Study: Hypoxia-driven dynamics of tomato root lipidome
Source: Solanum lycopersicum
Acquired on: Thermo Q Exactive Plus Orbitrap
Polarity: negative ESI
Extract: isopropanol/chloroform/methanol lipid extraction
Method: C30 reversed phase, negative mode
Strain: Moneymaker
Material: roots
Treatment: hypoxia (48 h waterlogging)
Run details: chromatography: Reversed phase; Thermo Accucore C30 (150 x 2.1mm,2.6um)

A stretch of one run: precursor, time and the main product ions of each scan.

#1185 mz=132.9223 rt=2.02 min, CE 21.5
1. 100.9322	0.101
2. 115.9194	1.000
3. 116.9195	0.034
4. 132.9222	0.190

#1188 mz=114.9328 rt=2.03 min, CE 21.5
1. 68.9942	0.052
2. 71.0487	0.014
3. 97.9299	0.096
4. 99.9244	0.938
5. 114.9328	1.000

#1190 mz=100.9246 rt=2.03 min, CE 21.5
1. 99.9244	0.282
2. 100.9012	0.007
3. 100.9247	0.271
4. 100.9322	1.000
5. 100.9671	0.007

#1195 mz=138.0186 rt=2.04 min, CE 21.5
1. 63.9631	0.048
2. 108.0196	0.060
3. 138.0184	1.000

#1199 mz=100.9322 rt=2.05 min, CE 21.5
1. 99.9244	0.267
2. 100.8968	0.006
3. 100.9027	0.005
4. 100.9247	0.278
5. 100.9322	1.000
6. 100.9640	0.006

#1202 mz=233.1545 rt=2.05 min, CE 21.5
1. 71.0060	0.011
2. 71.0102	0.005
3. 129.0183	0.008
4. 233.1544	1.000

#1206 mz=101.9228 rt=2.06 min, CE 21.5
1. 99.9244	1.000
2. 99.9568	0.011
3. 101.9227	0.365

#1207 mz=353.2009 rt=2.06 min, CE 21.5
1. 77.0575	0.017
2. 113.1432	0.016
3. 293.1342	0.016
4. 347.9686	0.016
5. 353.2004	1.000

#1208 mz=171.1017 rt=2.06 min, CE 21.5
1. 56.0285	0.053
2. 70.9022	0.144
3. 70.9064	0.154
4. 97.9300	0.078
5. 109.0650	0.052
6. 114.9324	0.076
7. 115.9191	0.091
8. 123.9352	0.042
9. 127.0751	0.435
10. 127.1119	0.061
11. 132.8221	0.055
12. 171.1017	1.000

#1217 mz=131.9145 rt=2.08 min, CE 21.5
1. 99.9243	0.088
2. 100.9321	0.064
3. 115.9194	1.000

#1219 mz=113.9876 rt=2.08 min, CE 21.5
1. 68.9943	1.000
2. 69.9977	0.856
3. 97.9299	0.958
4. 113.9877	0.121

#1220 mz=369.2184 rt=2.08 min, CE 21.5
1. 233.1659	0.622
2. 295.1809	1.000

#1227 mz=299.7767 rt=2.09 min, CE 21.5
1. 101.0598	0.036
2. 118.8782	0.029
3. 120.0649	0.035
4. 141.0909	0.045
5. 165.0970	0.037
6. 177.1273	0.031
7. 199.8502	0.099
8. 255.1593	0.062
9. 256.1628	0.033
10. 299.7763	1.000

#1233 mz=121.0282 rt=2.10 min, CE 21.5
1. 70.0926	0.160
2. 70.0967	0.055
3. 100.9244	0.049
4. 121.0282	1.000

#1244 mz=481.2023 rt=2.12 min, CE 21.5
1. 65.9688	0.030
2. 193.2254	0.028
3. 217.0975	0.096
4. 440.2234	0.032
5. 481.2020	1.000

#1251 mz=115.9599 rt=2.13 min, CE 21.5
1. 69.9873	0.055
2. 69.9916	0.125
3. 99.9243	1.000

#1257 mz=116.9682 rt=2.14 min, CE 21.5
1. 70.9718	0.072
2. 99.9243	1.000
3. 100.9245	0.211
4. 116.9658	0.052

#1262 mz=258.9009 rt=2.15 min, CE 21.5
1. 68.9550	0.017
2. 68.9592	0.035
3. 99.9242	0.048
4. 200.8583	1.000

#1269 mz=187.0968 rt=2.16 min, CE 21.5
1. 59.0122	0.028
2. 97.9297	0.038
3. 98.9379	0.048
4. 99.9245	0.069
5. 113.9248	0.083
6. 115.9194	0.041
7. 125.0960	0.538
8. 126.0990	0.035
9. 141.1275	0.034
10. 142.8968	0.059
11. 143.8983	0.073
12. 158.8923	0.085
13. 159.8930	0.083
14. 187.0970	1.000

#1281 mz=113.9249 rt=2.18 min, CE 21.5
1. 68.9943	0.123
2. 69.9976	0.124
3. 90.0053	0.006
4. 97.9298	0.112
5. 113.9249	1.000

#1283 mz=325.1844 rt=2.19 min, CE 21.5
1. 183.0123	0.005
2. 325.1843	1.000

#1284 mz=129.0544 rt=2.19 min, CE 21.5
1. 57.0329	0.188
2. 84.9835	0.621
3. 85.0278	0.336
4. 99.9244	1.000
5. 129.0540	0.513

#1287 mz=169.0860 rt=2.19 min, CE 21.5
1. 71.0487	0.052
2. 125.0602	0.046
3. 125.0958	1.000
4. 134.8932	0.047
5. 169.0860	0.337

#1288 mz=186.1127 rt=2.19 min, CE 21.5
1. 51.9702	0.042
2. 73.9110	0.039
3. 75.9496	0.040
4. 99.9245	0.097
5. 125.0959	0.657
6. 142.8971	0.084
7. 158.8922	0.081
8. 186.1127	1.000

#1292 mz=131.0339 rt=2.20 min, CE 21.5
1. 54.8958	0.033
2. 59.0123	0.031
3. 85.0641	0.075
4. 87.0436	0.107
5. 93.9746	0.028
6. 98.9378	0.083
7. 99.9243	0.419
8. 113.9249	1.000
9. 121.9981	0.028
10. 131.0337	0.061

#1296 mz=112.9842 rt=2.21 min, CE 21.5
1. 68.9943	1.000
2. 70.5175	0.017
3. 112.9843	0.088

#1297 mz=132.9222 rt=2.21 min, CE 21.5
1. 100.9322	0.107
2. 115.9194	1.000
3. 116.9196	0.044
4. 132.9222	0.201

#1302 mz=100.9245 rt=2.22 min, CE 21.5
1. 99.9244	0.312
2. 100.8992	0.005
3. 100.9246	0.306
4. 100.9322	1.000
5. 100.9668	0.005

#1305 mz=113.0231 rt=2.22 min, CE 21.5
1. 68.9942	1.000

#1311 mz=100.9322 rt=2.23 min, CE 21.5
1. 99.9243	0.265
2. 100.9003	0.006
3. 100.9247	0.251
4. 100.9322	1.000

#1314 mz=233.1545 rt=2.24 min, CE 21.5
1. 99.0070	0.005
2. 129.0177	0.005
3. 136.8825	0.005
4. 233.1543	1.000

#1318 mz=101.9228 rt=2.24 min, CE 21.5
1. 99.9244	1.000
2. 101.9227	0.374

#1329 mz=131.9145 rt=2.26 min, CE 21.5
1. 99.9243	0.080
2. 100.9322	0.063
3. 115.9194	1.000

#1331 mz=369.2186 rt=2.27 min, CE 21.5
1. 68.0556	0.548
2. 75.8861	0.422
3. 233.1664	0.973
4. 281.1959	0.430
5. 295.1825	1.000
6. 311.1907	0.447

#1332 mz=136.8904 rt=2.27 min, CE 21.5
1. 93.0331	0.120
2. 136.8905	1.000

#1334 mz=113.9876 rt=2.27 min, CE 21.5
1. 68.9943	0.900
2. 69.9976	0.810
3. 97.9299	1.000
4. 113.9876	0.128

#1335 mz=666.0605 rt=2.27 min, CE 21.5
1. 74.0084	0.051
2. 571.0228	0.027
3. 662.4103	0.025
4. 666.0599	1.000

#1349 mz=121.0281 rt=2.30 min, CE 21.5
1. 53.0137	0.021
2. 78.0268	0.024
3. 88.1242	0.022
4. 94.0284	0.038
5. 100.9244	0.061
6. 121.0282	1.000

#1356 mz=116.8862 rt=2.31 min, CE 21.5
1. 99.9243	1.000
2. 100.9245	0.213
3. 116.8874	0.069

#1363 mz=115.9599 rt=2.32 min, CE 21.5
1. 70.6445	0.095
2. 99.9243	1.000

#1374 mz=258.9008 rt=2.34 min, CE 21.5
1. 68.9574	0.045
2. 99.9243	0.049
3. 200.8583	1.000

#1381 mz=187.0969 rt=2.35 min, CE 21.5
1. 70.0731	0.027
2. 96.0365	0.031
3. 97.9300	0.032
4. 99.9245	0.052
5. 113.9250	0.129
6. 125.0960	0.533
7. 143.8977	0.099
8. 158.8923	0.087
9. 159.8929	0.106
10. 187.0969	1.000

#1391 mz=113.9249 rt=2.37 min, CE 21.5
1. 68.9943	0.116
2. 69.9976	0.109
3. 97.9298	0.110
4. 98.1054	0.006
5. 113.9249	1.000

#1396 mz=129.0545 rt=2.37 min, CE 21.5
1. 84.9370	0.213
2. 84.9837	0.487
3. 85.0279	0.162
4. 99.9243	1.000
5. 129.0543	0.249

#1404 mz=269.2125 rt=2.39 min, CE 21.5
1. 179.9159	0.033
2. 269.2124	1.000

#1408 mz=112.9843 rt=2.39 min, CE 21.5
1. 68.9943	1.000
2. 112.9843	0.098

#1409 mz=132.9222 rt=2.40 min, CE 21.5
1. 100.9322	0.115
2. 115.9194	1.000
3. 116.9196	0.048
4. 132.9223	0.202

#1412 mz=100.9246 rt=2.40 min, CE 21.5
1. 99.9244	0.302
2. 100.9022	0.007
3. 100.9247	0.312
4. 100.9322	1.000
5. 100.9661	0.007

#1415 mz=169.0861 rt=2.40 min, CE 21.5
1. 60.9128	0.036
2. 109.8918	0.041
3. 125.0597	0.091
4. 125.0959	1.000
5. 143.9865	0.042
6. 169.0856	0.358

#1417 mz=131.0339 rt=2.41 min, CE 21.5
1. 71.9342	0.029
2. 85.0644	0.060
3. 87.0437	0.117
4. 88.9634	0.027
5. 94.8596	0.029
6. 98.9375	0.072
7. 99.9244	0.332
8. 113.9249	1.000
9. 131.0344	0.063

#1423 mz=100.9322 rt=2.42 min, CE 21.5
1. 83.9298	0.005
2. 100.9322	1.000

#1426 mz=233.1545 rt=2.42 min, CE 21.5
1. 71.0046	0.011
2. 71.0088	0.014
3. 100.9244	0.005
4. 102.1104	0.005
5. 129.0180	0.011
6. 233.1544	1.000

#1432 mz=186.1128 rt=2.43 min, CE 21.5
1. 99.9243	0.131
2. 115.9193	0.041
3. 125.0961	0.618
4. 142.8975	0.078
5. 142.9431	0.046
6. 142.9554	0.042
7. 158.8920	0.089
8. 186.1127	1.000

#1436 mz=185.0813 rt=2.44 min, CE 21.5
1. 99.9246	0.277
2. 107.9732	0.117
3. 123.0802	0.113
4. 125.0957	0.161
5. 140.8981	0.266
6. 141.0911	1.000
7. 156.8939	0.512
8. 168.0867	0.122
9. 185.0819	0.808

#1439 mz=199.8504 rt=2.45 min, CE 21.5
1. 99.9242	0.039
2. 199.8504	1.000

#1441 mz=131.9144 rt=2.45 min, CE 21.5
1. 99.9243	0.091
2. 100.9322	0.066
3. 115.9194	1.000

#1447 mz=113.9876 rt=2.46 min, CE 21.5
1. 68.9942	0.891
2. 69.9976	0.914
3. 70.0242	0.307
4. 70.0286	0.227
5. 82.0739	0.058
6. 97.9298	1.000
7. 113.9877	0.159

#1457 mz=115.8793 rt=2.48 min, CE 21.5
1. 99.9244	1.000
2. 115.8817	0.052

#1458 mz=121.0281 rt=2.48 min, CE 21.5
1. 55.9447	0.023
2. 94.0284	0.024
3. 100.9247	0.042
4. 121.0282	1.000

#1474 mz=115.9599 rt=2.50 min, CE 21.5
1. 69.5054	0.253
2. 99.9244	1.000
